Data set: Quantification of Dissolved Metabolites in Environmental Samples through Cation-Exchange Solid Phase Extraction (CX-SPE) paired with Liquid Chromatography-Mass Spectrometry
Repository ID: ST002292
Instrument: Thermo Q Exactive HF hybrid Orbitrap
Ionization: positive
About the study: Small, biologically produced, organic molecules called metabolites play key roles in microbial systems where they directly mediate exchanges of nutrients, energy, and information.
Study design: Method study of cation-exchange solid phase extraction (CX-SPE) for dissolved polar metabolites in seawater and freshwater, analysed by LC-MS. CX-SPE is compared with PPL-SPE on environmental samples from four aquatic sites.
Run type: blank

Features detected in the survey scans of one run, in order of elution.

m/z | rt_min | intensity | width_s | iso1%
96.058 | 7.63 | 2.9e4 | 88 | -
399.347 | 7.63 | 2.5e4 | 13 | -
226.108 | 7.63 | 2.2e4 | 17 | -
187.121 | 7.63 | 1.9e4 | 18 | -
550.709 | 7.65 | 5.5e4 | 6 | -
227.278 | 7.65 | 4.0e4 | 15 | -
135.011 | 7.65 | 3.5e4 | 14 | -
391.190 | 7.65 | 3.3e4 | 57 | -
317.171 | 7.65 | 2.7e4 | 147 | -
136.076 | 7.65 | 2.5e4 | 22 | -
564.259 | 7.65 | 2.4e4 | 19 | -
122.060 | 7.65 | 2.4e4 | 149 | -
120.081 | 7.65 | 2.4e4 | 23 | -
198.186 | 7.65 | 2.3e4 | 15 | -
202.993 | 7.67 | 4.1e4 | 13 | -
257.165 | 7.67 | 2.9e4 | 25 | -
237.076 | 7.67 | 2.6e4 | 22 | -
90.055 | 7.67 | 2.6e4 | 24 | -
543.656 | 7.67 | 2.4e4 | 6 | -
318.301 | 7.67 | 2.2e4 | 8 | -
91.042 | 7.67 | 2.2e4 | 20 | -
68.050 | 7.67 | 2.1e4 | 19 | -
613.245 | 7.68 | 5.4e4 | 70 | -
136.097 | 7.68 | 3.1e4 | 15 | -
121.076 | 7.68 | 2.5e4 | 20 | -
163.087 | 7.68 | 2.3e4 | 12 | -
160.108 | 7.68 | 2.2e4 | 18 | -
335.158 | 7.68 | 2.1e4 | 4 | -
180.109 | 7.68 | 1.9e4 | 30 | -
211.294 | 7.70 | 4.5e4 | 30 | -
385.197 | 7.70 | 4.2e4 | 186 | -
285.181 | 7.70 | 2.9e4 | 9 | -
195.113 | 7.70 | 2.5e4 | 246 | -
403.234 | 7.70 | 2.5e4 | 17 | -
616.264 | 7.70 | 2.4e4 | 87 | -
98.060 | 7.70 | 2.4e4 | 32 | -
226.211 | 7.70 | 2.3e4 | 47 | -
139.098 | 7.70 | 2.3e4 | 16 | -
648.699 | 7.70 | 2.1e4 | 4 | -
202.108 | 7.70 | 2.0e4 | 11 | -
